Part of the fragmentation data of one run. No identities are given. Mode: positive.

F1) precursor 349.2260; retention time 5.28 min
{"data": [[95.0569, 4.58], [131.0603, 5.06], [133.0772, 5.40], [155.0637, 13.59], [159.0960, 15.44], [169.0795, 8.38], [171.0963, 5.46], [173.1118, 7.93], [183.0972, 7.42], [185.1105, 4.50], [197.1140, 15.20], [198.1190, 4.47], [211.1298, 26.49], [253.1809, 100.00], [254.1844, 25.20], [301.2037, 8.70], [313.2076, 5.77], [349.2253, 42.85]]}

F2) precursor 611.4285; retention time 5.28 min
{"data": [[95.0568, 8.69], [125.0714, 5.96], [147.0935, 6.41], [151.0894, 6.81], [159.0958, 5.85], [161.1112, 6.59], [173.1112, 6.43], [253.1799, 12.46], [271.1915, 6.03], [313.2036, 6.36], [317.1985, 100.00], [318.2021, 12.26], [319.2110, 8.42], [321.2313, 5.82], [337.2636, 6.84], [353.1990, 14.73], [609.2753, 11.99], [609.3748, 25.07]]}

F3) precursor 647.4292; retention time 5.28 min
{"data": [[156.1167, 8.04], [198.1306, 26.27], [216.1424, 100.00], [217.1466, 8.58], [234.1538, 5.52], [301.2053, 4.39], [317.1985, 23.34], [318.2021, 6.29], [319.2133, 5.87], [337.2644, 26.07], [338.2680, 4.31], [349.2257, 12.27], [350.2290, 5.55], [351.2407, 12.44], [353.2004, 49.56], [354.2036, 9.05], [631.3414, 6.82], [645.4271, 3.64]]}

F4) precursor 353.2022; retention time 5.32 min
{"data": [[107.0587, 8.13], [161.0385, 16.97], [173.0394, 35.40], [175.0548, 10.57], [187.0566, 36.06], [199.0572, 23.32], [201.0732, 9.23], [213.0740, 48.12], [214.0776, 6.74], [215.0892, 13.55], [227.0905, 100.00], [228.0944, 15.31], [229.1061, 8.97], [241.1079, 9.81], [255.1238, 8.07], [269.1035, 7.95], [311.1896, 47.95], [312.1934, 7.92]]}

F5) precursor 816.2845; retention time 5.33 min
{"data": [[91.0256, 5.47], [215.0174, 1.44], [291.0534, 13.46], [292.0567, 2.70], [308.0573, 1.10], [309.0649, 100.00], [310.0682, 18.36], [311.0707, 2.23], [321.0659, 3.79], [381.1042, 1.10], [399.1159, 13.59], [400.1197, 3.75], [427.1120, 2.78], [563.1686, 2.99], [564.1722, 1.13], [703.1964, 2.13], [816.2845, 2.02]]}

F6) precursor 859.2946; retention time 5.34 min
{"data": [[91.0253, 3.93], [215.0173, 1.13], [291.0535, 13.39], [292.0575, 2.47], [308.0579, 1.03], [309.0649, 100.00], [310.0684, 19.75], [311.0707, 2.72], [321.0659, 4.11], [381.1039, 1.23], [399.1162, 16.81], [400.1189, 4.76], [427.1125, 3.71], [545.1563, 1.15], [563.1689, 4.41], [564.1724, 1.70], [816.2846, 1.39]]}

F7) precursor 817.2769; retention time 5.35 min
{"data": [[91.0256, 7.47], [215.0173, 2.04], [291.0535, 14.20], [292.0568, 2.91], [308.0574, 1.63], [309.0651, 100.00], [310.0684, 17.94], [311.0712, 2.72], [321.0656, 4.80], [399.1163, 13.71], [400.1197, 3.86], [427.1122, 2.39], [563.1700, 2.45], [703.1962, 2.98]]}

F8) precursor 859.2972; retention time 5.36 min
{"data": [[91.0250, 7.84], [184.0551, 7.28], [291.0539, 9.08], [309.0648, 100.00], [310.0695, 20.04], [351.2408, 6.40], [375.1905, 8.32], [393.1993, 7.02], [399.1173, 13.79], [459.2416, 6.15], [689.3477, 10.65], [707.3610, 7.72], [725.3698, 12.45], [726.3723, 7.20], [855.5669, 8.61], [856.5636, 10.11], [857.4862, 7.98], [857.5803, 10.89]]}

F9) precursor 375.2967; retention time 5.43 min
{"data": [[157.0794, 36.84], [183.0963, 8.88], [195.0982, 27.59], [197.1136, 10.47], [207.0995, 13.43], [208.1071, 15.66], [209.1149, 36.11], [210.1203, 9.72], [211.1315, 18.38], [221.1168, 14.17], [223.1312, 21.15], [234.1245, 17.37], [235.1324, 51.66], [236.1375, 17.60], [249.1490, 81.25], [250.1563, 68.99], [251.1638, 40.01], [375.2968, 100.00]]}

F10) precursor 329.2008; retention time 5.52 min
{"data": [[107.0591, 8.40], [109.0747, 20.10], [147.0576, 14.62], [147.0936, 7.89], [149.0737, 41.19], [159.0955, 9.23], [163.0903, 9.30], [171.0598, 20.47], [187.0925, 100.00], [188.0970, 11.65], [189.1086, 17.27], [199.0939, 12.33], [213.1105, 28.88], [215.1263, 14.03], [227.1261, 13.43], [253.1805, 13.53], [269.1770, 14.28], [271.1928, 69.09]]}

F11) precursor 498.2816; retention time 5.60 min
{"data": [[130.0616, 11.25], [218.1000, 8.90], [236.1344, 16.42], [239.0803, 12.20], [240.0871, 10.06], [264.1095, 20.58], [310.1707, 9.71], [323.1778, 17.37], [324.1847, 16.80], [336.1851, 22.14], [354.1622, 10.58], [356.1765, 12.65], [370.1941, 16.47], [392.2516, 92.29], [393.2536, 19.56], [394.2685, 16.92], [438.2584, 100.00], [439.2639, 25.32]]}

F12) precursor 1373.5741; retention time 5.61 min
{"data": [[127.0509, 4.77], [155.0496, 9.57], [167.0853, 6.40], [183.0813, 6.73], [184.0548, 8.12], [209.1344, 5.52], [217.1424, 4.68], [231.1207, 4.44], [287.1638, 4.28], [666.3432, 4.83], [711.2849, 4.28], [787.3841, 5.34], [1369.8031, 6.13], [1369.8695, 4.86], [1370.8264, 8.27], [1371.7917, 5.01], [1371.8497, 8.18], [1373.5724, 100.00]]}

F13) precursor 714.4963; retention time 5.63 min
{"data": [[109.0749, 1.28], [123.0918, 2.71], [163.0912, 1.98], [182.1102, 1.39], [253.1809, 2.07], [255.1968, 4.81], [271.1922, 5.69], [272.1999, 9.87], [273.2038, 1.64], [315.2213, 100.00], [316.2248, 24.11], [317.2279, 2.91], [332.2246, 19.82], [333.2279, 4.79], [343.1794, 1.30], [349.2275, 4.10], [366.2558, 2.19], [371.2113, 11.92]]}

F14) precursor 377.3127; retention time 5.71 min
{"data": [[81.0394, 7.20], [107.0586, 8.76], [142.0546, 6.69], [149.1107, 7.25], [157.0794, 100.00], [158.0829, 11.88], [159.0952, 43.53], [171.0961, 8.22], [183.0981, 6.62], [197.1138, 9.05], [211.1309, 8.94], [225.1482, 6.33], [237.1487, 6.21], [251.1646, 14.61], [252.1715, 13.01], [253.1792, 9.27], [375.2954, 7.03], [377.3123, 62.60]]}

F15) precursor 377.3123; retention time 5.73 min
{"data": [[157.0788, 82.62], [158.0841, 15.33], [159.0956, 31.27], [195.0984, 35.08], [197.1127, 19.18], [208.1071, 20.92], [209.1148, 34.91], [211.1313, 21.92], [222.1231, 15.37], [223.1313, 30.35], [235.1324, 53.47], [236.1391, 20.95], [249.1488, 91.55], [250.1571, 74.85], [251.1633, 51.03], [252.1716, 14.84], [375.2966, 100.00], [377.3113, 34.23]]}

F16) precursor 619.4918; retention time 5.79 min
{"data": [[173.1128, 1.60], [257.2146, 2.28], [299.1886, 2.01], [311.2462, 5.18], [317.1997, 2.53], [321.2299, 100.00], [322.2334, 16.54], [331.2135, 3.39], [331.9422, 1.74], [393.9633, 4.62], [413.9722, 2.68], [415.9680, 1.97], [455.9839, 3.28], [475.9908, 3.65], [477.9864, 5.04], [540.0037, 19.59], [541.0110, 1.87], [558.0163, 4.79]]}

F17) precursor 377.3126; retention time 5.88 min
{"data": [[81.0396, 6.11], [107.0584, 7.21], [121.0758, 6.04], [142.0547, 6.95], [149.1101, 10.22], [157.0795, 100.00], [158.0832, 12.40], [159.0951, 56.59], [160.0986, 7.49], [171.0961, 10.84], [183.0965, 8.20], [197.1140, 8.98], [211.1303, 7.71], [237.1484, 7.01], [251.1653, 11.84], [252.1722, 13.71], [253.1799, 11.08], [377.3126, 68.07]]}

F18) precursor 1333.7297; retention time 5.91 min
{"data": [[307.1584, 1.35], [613.3322, 3.23], [614.3358, 1.38], [631.3429, 13.13], [632.3467, 5.63], [633.3502, 1.33], [649.3540, 100.00], [650.3573, 47.00], [651.3600, 11.58], [652.3632, 1.51], [667.3635, 1.35]]}

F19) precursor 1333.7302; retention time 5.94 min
{"data": [[133.0765, 4.20], [211.1202, 4.93], [325.1721, 4.15], [333.1760, 4.46], [337.2651, 5.24], [631.3411, 18.20], [632.3431, 7.17], [649.3520, 100.00], [650.3561, 46.58], [651.3598, 12.18], [665.3457, 7.93], [687.3330, 4.23], [689.3510, 4.43], [999.9051, 5.90], [1329.8367, 4.15], [1330.7964, 5.92], [1331.8192, 6.16], [1331.8762, 5.74]]}

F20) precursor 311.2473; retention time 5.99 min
{"data": [[95.0578, 8.84], [109.0743, 8.87], [121.0760, 9.63], [133.0766, 15.30], [135.0934, 12.74], [143.0628, 9.05], [145.0793, 8.83], [147.0938, 16.25], [159.0958, 15.65], [171.0957, 11.38], [173.1122, 18.29], [183.1186, 9.74], [185.1139, 11.98], [199.1296, 17.38], [212.1398, 10.71], [240.1717, 22.41], [255.1966, 100.00], [283.1926, 9.88]]}

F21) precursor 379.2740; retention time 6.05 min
{"data": [[95.0580, 20.56], [109.0745, 19.29], [157.0795, 93.51], [158.0828, 14.92], [159.0940, 62.26], [183.0953, 16.00], [195.0993, 27.37], [197.1138, 29.15], [209.1142, 28.05], [211.1296, 27.12], [223.1316, 21.31], [236.1418, 17.36], [251.1620, 43.04], [339.2111, 18.03], [364.3135, 47.78], [376.2953, 16.09], [377.3094, 85.74], [379.2728, 100.00]]}

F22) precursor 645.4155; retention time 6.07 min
{"data": [[133.0772, 15.08], [173.1123, 34.25], [253.1076, 6.92], [255.1965, 24.33], [289.1465, 5.70], [301.2041, 12.81], [307.1584, 34.03], [308.1620, 9.00], [309.1737, 100.00], [310.1774, 24.07], [321.1746, 6.70], [325.1692, 25.71], [326.1723, 6.08], [327.1846, 5.78], [363.2232, 5.39], [563.3877, 7.69], [609.3935, 24.37], [610.3959, 11.51]]}

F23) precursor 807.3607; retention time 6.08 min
{"data": [[135.0187, 28.49], [161.1107, 13.75], [184.0537, 70.95], [247.0796, 100.00], [248.0820, 12.73], [337.2633, 15.58], [359.1376, 94.14], [360.1404, 17.59], [467.3076, 97.41], [468.3149, 33.89], [471.1950, 56.64], [472.1957, 16.59], [583.2496, 21.09], [695.3023, 23.17], [804.4647, 14.28], [804.5225, 20.79], [805.5259, 48.80], [807.3661, 54.39]]}

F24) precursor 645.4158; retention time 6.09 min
{"data": [[133.0773, 19.43], [147.0945, 6.77], [173.1118, 38.75], [174.1160, 7.07], [253.1086, 8.92], [255.1968, 25.61], [289.1468, 6.73], [301.2053, 13.01], [307.1582, 37.62], [308.1606, 9.81], [309.1734, 100.00], [310.1771, 23.82], [321.1768, 6.71], [325.1681, 21.72], [563.3864, 7.48], [609.3945, 21.73], [610.3984, 9.62], [629.3259, 6.65]]}

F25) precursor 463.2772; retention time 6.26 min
{"data": [[131.0235, 0.58], [165.0705, 0.64], [355.2155, 32.89], [356.2200, 8.45], [357.2234, 1.07], [373.2287, 1.41], [460.3433, 0.85], [461.3473, 0.58], [463.2771, 100.00]]}

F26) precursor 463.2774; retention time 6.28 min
{"data": [[86.0686, 0.62], [109.0750, 1.01], [123.0564, 0.66], [125.0695, 0.79], [131.0227, 1.33], [133.0752, 1.07], [135.0549, 0.81], [165.0678, 0.90], [301.2042, 0.71], [355.2157, 41.63], [356.2189, 9.86], [357.2184, 1.01], [373.2259, 1.76], [382.3055, 0.63], [460.2594, 0.79], [460.3427, 7.41], [461.3485, 2.87], [463.2782, 100.00]]}

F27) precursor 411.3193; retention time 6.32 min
{"data": [[145.0783, 6.38], [147.0579, 3.91], [173.0757, 100.00], [174.0795, 13.23], [175.0914, 24.30], [176.0959, 3.62], [187.0929, 4.53], [191.0878, 96.24], [192.0915, 14.56], [199.0936, 2.78], [201.1081, 3.42], [213.1098, 7.37], [215.1258, 7.82], [241.1439, 3.17], [267.1599, 2.98], [393.3066, 14.99], [394.3137, 5.24], [411.3181, 8.85]]}

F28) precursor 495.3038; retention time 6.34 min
{"data": [[121.0753, 0.99], [123.0903, 0.67], [145.0758, 1.45], [149.1100, 1.04], [163.0533, 0.97], [191.0905, 0.69], [236.1333, 3.60], [337.2635, 3.27], [353.2018, 0.78], [355.2145, 23.06], [356.2182, 5.78], [357.1959, 0.82], [408.4114, 1.25], [463.2807, 1.05], [464.2731, 0.97], [480.3643, 1.19], [493.3836, 18.88], [495.3048, 100.00]]}

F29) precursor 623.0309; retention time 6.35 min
{"data": [[289.9322, 8.32], [331.9419, 8.16], [351.9524, 5.58], [353.9471, 3.80], [373.9552, 4.27], [393.9640, 14.51], [413.9673, 8.86], [415.9656, 9.67], [455.9844, 11.19], [475.9903, 17.37], [477.9857, 27.29], [478.9875, 4.04], [540.0037, 76.20], [541.0079, 8.60], [558.0140, 22.82], [621.4391, 6.62], [623.0317, 100.00]]}

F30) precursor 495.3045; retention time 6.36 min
{"data": [[97.0713, 0.95], [98.9549, 0.92], [119.0600, 1.21], [154.9881, 0.85], [163.0520, 0.83], [191.0868, 0.72], [236.1340, 3.92], [337.2671, 3.16], [338.2724, 0.98], [339.2753, 0.98], [355.2156, 24.56], [356.2196, 6.55], [408.4104, 1.19], [463.2798, 0.81], [493.2256, 1.12], [493.3470, 1.80], [493.3791, 2.55], [495.3052, 100.00]]}

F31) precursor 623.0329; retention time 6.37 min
{"data": [[269.9217, 4.39], [289.9312, 6.30], [331.9457, 8.06], [351.9534, 6.05], [352.9342, 4.16], [393.9650, 18.25], [395.9579, 4.01], [413.9700, 10.79], [415.9642, 8.79], [455.9832, 14.36], [457.9756, 3.94], [475.9912, 14.49], [477.9843, 24.77], [540.0037, 81.18], [541.0062, 10.74], [558.0144, 27.23], [621.4422, 6.58], [623.0320, 100.00]]}

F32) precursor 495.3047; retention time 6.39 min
{"data": [[95.0593, 2.80], [121.0761, 2.34], [147.0953, 1.64], [149.0739, 2.47], [154.9895, 4.64], [161.1122, 2.41], [236.1337, 12.66], [263.2222, 1.86], [337.2688, 6.55], [355.2146, 49.76], [356.2200, 11.33], [357.1996, 2.28], [408.4120, 3.11], [463.2706, 2.10], [480.3644, 1.69], [493.2457, 2.80], [493.3482, 2.82], [495.3052, 100.00]]}

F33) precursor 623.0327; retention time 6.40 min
{"data": [[289.9318, 4.98], [331.9435, 8.47], [351.9513, 4.64], [353.9486, 4.43], [393.9642, 15.68], [413.9697, 8.94], [415.9677, 12.00], [455.9819, 16.22], [457.9792, 4.39], [475.9883, 15.19], [477.9859, 31.48], [540.0050, 76.83], [541.0085, 10.13], [558.0139, 26.23], [621.4431, 6.53], [623.0325, 100.00]]}

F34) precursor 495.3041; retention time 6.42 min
{"data": [[93.0419, 1.63], [95.0547, 1.24], [121.0348, 1.24], [154.9866, 3.22], [163.0554, 1.60], [163.1277, 1.18], [173.0002, 1.14], [177.0708, 1.18], [187.1294, 1.14], [236.1350, 1.72], [337.2631, 5.79], [355.2155, 59.47], [356.2190, 16.58], [357.2200, 2.89], [373.2305, 2.90], [479.4855, 1.18], [493.3219, 2.05], [495.3049, 100.00]]}

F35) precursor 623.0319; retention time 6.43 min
{"data": [[289.9311, 3.79], [290.9135, 3.57], [331.9464, 5.46], [351.9525, 5.40], [353.9473, 5.11], [393.9627, 16.22], [413.9679, 8.14], [415.9642, 9.61], [455.9805, 12.98], [475.9882, 15.19], [477.9839, 28.14], [478.9804, 4.03], [540.0042, 72.28], [541.0077, 8.80], [558.0198, 21.70], [621.4573, 5.99], [623.0306, 100.00]]}

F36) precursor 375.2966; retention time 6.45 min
{"data": [[157.0802, 40.92], [195.0982, 22.03], [196.1036, 9.30], [208.1047, 15.83], [209.1145, 33.96], [210.1208, 10.54], [211.1306, 11.54], [221.1165, 22.18], [222.1239, 16.55], [223.1309, 32.01], [234.1240, 14.50], [235.1324, 62.74], [236.1379, 21.61], [249.1493, 89.21], [250.1566, 85.69], [251.1639, 55.91], [252.1663, 10.16], [375.2965, 100.00]]}

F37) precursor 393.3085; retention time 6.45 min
{"data": [[157.0800, 54.83], [175.0921, 19.14], [183.1009, 16.53], [195.0994, 34.30], [209.1163, 33.40], [210.1184, 20.10], [211.1311, 26.73], [221.1153, 17.77], [222.1219, 17.21], [223.1310, 41.33], [234.1235, 23.83], [235.1321, 45.53], [236.1379, 24.72], [249.1481, 100.00], [250.1568, 95.61], [251.1640, 35.06], [375.2962, 72.31], [376.3032, 23.28]]}

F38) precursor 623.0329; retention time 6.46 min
{"data": [[291.9259, 4.38], [331.9437, 8.43], [351.9514, 7.70], [353.9472, 4.74], [393.9631, 12.07], [413.9709, 10.77], [415.9657, 8.27], [455.9835, 15.90], [457.9799, 5.94], [475.9876, 12.67], [477.9853, 35.05], [540.0044, 89.50], [541.0065, 7.23], [558.0173, 21.92], [621.4402, 7.66], [623.0300, 100.00]]}

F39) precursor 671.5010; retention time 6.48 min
{"data": [[95.0589, 2.64], [109.0750, 3.67], [133.0774, 4.16], [184.0543, 2.42], [227.0891, 2.89], [255.1983, 3.09], [263.2169, 2.10], [301.2025, 4.21], [319.2194, 2.91], [329.2833, 3.58], [335.2128, 2.37], [357.1955, 6.39], [375.2445, 2.54], [575.5024, 8.13], [633.3520, 2.26], [668.4760, 2.38], [669.4525, 8.50], [671.5034, 100.00]]}

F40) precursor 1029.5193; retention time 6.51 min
{"data": [[119.0589, 2.15], [123.0179, 2.26], [145.0789, 2.28], [149.1103, 2.26], [171.0980, 2.87], [291.1916, 2.15], [337.2699, 3.87], [365.0905, 5.92], [430.2162, 2.34], [1011.5129, 3.64], [1025.6152, 3.85], [1025.6810, 6.81], [1026.6234, 4.98], [1026.7045, 5.36], [1027.5197, 3.56], [1027.6309, 7.15], [1027.7222, 7.15], [1029.5176, 100.00]]}

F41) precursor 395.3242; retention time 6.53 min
{"data": [[69.0384, 37.70], [109.0742, 40.87], [157.0797, 63.96], [183.0976, 44.92], [197.1140, 40.94], [199.1295, 35.01], [209.1153, 36.25], [211.1297, 75.78], [213.1497, 32.96], [225.1458, 58.25], [235.1317, 36.33], [249.1493, 85.94], [250.1551, 53.12], [251.1631, 56.59], [253.1806, 42.11], [375.2981, 100.00], [376.2986, 44.92], [377.3104, 33.72]]}

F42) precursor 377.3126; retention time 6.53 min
{"data": [[93.0423, 5.66], [107.0585, 5.80], [142.0561, 8.39], [149.1110, 8.42], [155.0640, 6.13], [157.0795, 100.00], [158.0830, 12.26], [159.0951, 50.24], [160.0996, 5.18], [171.0958, 12.04], [197.1150, 7.57], [223.1329, 4.90], [235.1292, 6.09], [249.1485, 10.86], [250.1560, 12.48], [251.1651, 4.90], [375.2963, 19.12], [377.3122, 62.26]]}

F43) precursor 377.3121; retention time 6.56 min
{"data": [[93.0412, 5.25], [107.0588, 6.59], [142.0551, 8.53], [149.1098, 10.96], [155.0637, 6.21], [157.0797, 100.00], [158.0828, 16.72], [159.0946, 58.54], [160.0963, 6.27], [171.0967, 13.51], [197.1142, 6.90], [249.1490, 7.95], [250.1580, 4.83], [251.1636, 9.72], [252.1716, 5.19], [253.1788, 5.45], [375.2966, 18.87], [377.3130, 74.56]]}

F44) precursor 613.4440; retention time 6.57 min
{"data": [[125.0724, 4.91], [223.0479, 11.05], [299.0479, 5.11], [301.1970, 3.48], [317.1984, 16.15], [318.2117, 5.24], [319.2121, 3.85], [335.2111, 19.40], [337.2239, 6.50], [355.0607, 17.11], [359.0184, 4.24], [371.0917, 3.91], [595.4294, 24.41], [596.4443, 11.34], [610.4077, 4.48], [610.4578, 3.58], [611.4284, 24.01], [613.4417, 100.00]]}

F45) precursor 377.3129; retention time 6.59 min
{"data": [[107.0597, 8.83], [149.1109, 6.76], [155.0625, 6.29], [157.0794, 100.00], [158.0832, 19.74], [159.0947, 46.24], [160.0968, 8.65], [161.1119, 5.70], [171.0975, 11.40], [195.1023, 9.45], [197.1149, 10.63], [209.1165, 6.35], [211.1328, 7.56], [237.1501, 6.20], [251.1625, 7.71], [252.1717, 9.92], [253.1809, 9.98], [377.3125, 47.53]]}

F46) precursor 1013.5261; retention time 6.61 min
{"data": [[149.0724, 2.43], [159.0989, 1.74], [165.0683, 1.95], [191.0851, 1.90], [401.2213, 1.74], [599.5091, 1.67], [938.4933, 2.02], [939.5494, 1.58], [956.5224, 4.65], [957.5290, 4.15], [974.5370, 4.33], [975.5337, 1.90], [1009.5697, 1.80], [1009.6414, 3.34], [1010.6738, 4.16], [1011.5267, 3.03], [1011.6908, 4.74], [1013.5245, 100.00]]}

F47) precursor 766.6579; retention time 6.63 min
{"data": [[105.0427, 2.24], [107.0592, 3.38], [184.0538, 4.93], [236.1342, 8.86], [334.2299, 7.10], [474.3781, 5.88], [484.3941, 3.58], [497.2769, 2.35], [500.3915, 13.79], [501.3953, 9.07], [502.4075, 27.03], [503.4099, 8.91], [617.4574, 3.77], [763.5461, 9.65], [764.5143, 6.34], [764.5682, 4.10], [764.6418, 32.08], [766.6580, 100.00]]}

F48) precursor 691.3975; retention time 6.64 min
{"data": [[121.0766, 2.24], [135.0928, 3.09], [151.0896, 2.55], [158.0590, 2.19], [323.1853, 4.48], [337.2592, 3.18], [357.1978, 6.07], [391.1816, 100.00], [392.1838, 28.49], [393.1848, 4.02], [575.5000, 2.67], [595.4653, 4.62], [633.4501, 2.24], [688.5026, 3.01], [689.3510, 12.24], [689.4399, 5.64], [689.5051, 11.80], [691.3989, 10.93]]}

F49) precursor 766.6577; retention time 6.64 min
{"data": [[184.0547, 5.08], [236.1352, 11.96], [334.2259, 5.14], [365.1016, 3.29], [474.3781, 5.98], [482.3797, 5.18], [484.3958, 4.05], [498.3853, 3.26], [500.3903, 18.44], [501.3927, 6.05], [502.4084, 28.15], [503.4096, 7.90], [763.5081, 9.00], [763.5453, 8.70], [763.6268, 7.03], [764.5306, 6.12], [764.6426, 24.11], [766.6573, 100.00]]}

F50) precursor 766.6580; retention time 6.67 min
{"data": [[184.0558, 3.28], [236.1351, 8.41], [301.2065, 3.31], [302.2040, 2.81], [334.2261, 3.54], [474.3756, 6.85], [482.3750, 3.06], [498.3708, 3.27], [500.3920, 12.32], [501.3873, 3.14], [502.4045, 26.93], [503.4080, 10.22], [528.4305, 2.78], [763.5236, 8.44], [763.6281, 5.69], [764.5452, 5.22], [764.6431, 32.64], [766.6566, 100.00]]}

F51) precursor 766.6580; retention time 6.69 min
{"data": [[184.0539, 4.97], [236.1335, 10.11], [301.2049, 6.84], [317.1981, 4.81], [334.2311, 9.80], [474.3696, 5.30], [482.3752, 2.82], [500.3921, 11.89], [501.3969, 3.67], [502.4056, 27.66], [503.4069, 8.39], [763.5087, 6.05], [763.5557, 5.92], [763.6233, 5.32], [764.5146, 3.96], [764.5765, 4.62], [764.6423, 31.13], [766.6561, 100.00]]}

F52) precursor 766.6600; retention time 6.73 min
{"data": [[144.0785, 3.50], [236.1325, 12.15], [279.2197, 4.36], [297.2320, 4.87], [334.2303, 3.52], [474.3769, 3.79], [482.3831, 6.32], [484.3971, 7.11], [500.3942, 12.56], [501.3970, 5.50], [502.4076, 29.64], [503.4147, 6.68], [763.5428, 6.88], [763.6240, 4.71], [764.5241, 5.39], [764.5620, 6.14], [764.6427, 25.85], [766.6569, 100.00]]}

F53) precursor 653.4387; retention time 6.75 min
{"data": [[179.0844, 100.00], [180.0893, 15.65], [191.0858, 11.48], [197.0958, 17.05], [225.0938, 7.79], [319.2126, 9.43], [325.1667, 28.22], [326.1705, 11.07], [337.2244, 14.42], [339.1840, 13.67], [340.1908, 15.14], [343.1799, 15.17], [353.2168, 8.06], [357.1945, 29.30], [497.3258, 13.16], [650.4897, 8.06], [651.4749, 11.96], [653.4350, 13.20]]}

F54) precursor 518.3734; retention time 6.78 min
{"data": [[86.0682, 1.74], [104.0806, 3.17], [124.9741, 1.22], [184.0539, 15.77], [249.0527, 6.05], [305.1187, 22.68], [306.1219, 4.01], [337.2711, 1.12], [361.1850, 100.00], [362.1867, 26.71], [363.1924, 3.84], [417.2486, 50.88], [418.2542, 17.50], [419.2579, 1.69], [473.3134, 26.64], [474.3174, 8.20], [475.3173, 2.28], [518.3708, 1.34]]}

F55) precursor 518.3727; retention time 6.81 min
{"data": [[95.0587, 5.23], [104.0800, 31.08], [105.0430, 4.51], [121.0753, 3.94], [178.9705, 4.40], [184.0539, 100.00], [185.0579, 5.96], [190.0717, 4.56], [258.0936, 4.14], [305.1197, 10.99], [361.1855, 21.81], [362.1846, 7.20], [417.2520, 17.66], [418.2532, 3.94], [473.3099, 6.01], [515.3516, 9.22], [516.3613, 4.35], [518.3730, 7.87]]}

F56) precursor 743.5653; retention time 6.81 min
{"data": [[109.0736, 7.92], [184.0519, 17.38], [297.2267, 8.24], [365.0959, 7.23], [461.1967, 9.57], [462.2068, 7.81], [474.3727, 10.21], [599.5106, 16.64], [600.5111, 10.58], [601.5245, 16.53], [603.5295, 7.71], [629.4772, 7.55], [740.4365, 7.39], [740.5003, 7.98], [740.6379, 30.30], [741.4483, 45.61], [741.6400, 15.10], [743.5670, 100.00]]}

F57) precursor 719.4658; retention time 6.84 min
{"data": [[81.0387, 10.74], [95.0569, 13.64], [109.0737, 11.00], [120.9410, 19.18], [123.0904, 11.07], [263.2272, 19.10], [301.2028, 11.14], [575.5001, 100.00], [576.5036, 36.74], [577.5124, 13.90], [599.5034, 59.81], [600.5072, 29.71], [621.4839, 72.90], [622.4877, 47.88], [623.4932, 13.17], [717.4442, 28.30], [717.5338, 27.69], [719.4722, 58.74]]}

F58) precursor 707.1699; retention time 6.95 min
{"data": [[135.0928, 4.73], [225.0443, 4.79], [299.0521, 4.86], [355.0616, 8.73], [357.0588, 15.59], [365.0944, 13.90], [373.0893, 4.93], [467.3703, 8.76], [468.3778, 6.90], [507.4036, 4.66], [508.4037, 5.62], [551.3322, 4.69], [613.5015, 7.48], [674.6087, 6.49], [704.5126, 8.56], [705.4714, 11.04], [705.5179, 24.69], [707.1697, 100.00]]}

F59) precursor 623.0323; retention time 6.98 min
{"data": [[125.9672, 4.85], [289.9314, 8.65], [331.9454, 8.58], [351.9541, 6.25], [353.9462, 3.88], [365.0984, 4.31], [391.9684, 4.22], [393.9662, 10.36], [395.9633, 3.69], [413.9737, 12.50], [415.9669, 7.90], [455.9822, 14.11], [475.9926, 16.78], [477.9861, 24.89], [540.0031, 80.68], [541.0093, 9.36], [558.0179, 21.89], [623.0310, 100.00]]}

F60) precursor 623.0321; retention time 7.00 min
{"data": [[125.9658, 4.27], [289.9314, 5.16], [291.9234, 5.09], [331.9432, 7.94], [351.9521, 7.50], [352.9323, 4.81], [371.9632, 3.98], [393.9631, 16.23], [413.9721, 11.75], [415.9652, 12.73], [455.9841, 18.04], [475.9875, 17.22], [477.9848, 25.83], [478.9812, 4.24], [540.0031, 78.82], [541.0067, 9.14], [558.0139, 34.21], [623.0323, 100.00]]}

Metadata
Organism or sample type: Tricholoma pardinum
Mass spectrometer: impact HD
Material: mushroom fruiting body tissue
Extract: methanol
Setting: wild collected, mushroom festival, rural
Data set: Mount Pisgah Mushrooms 2019 Samples
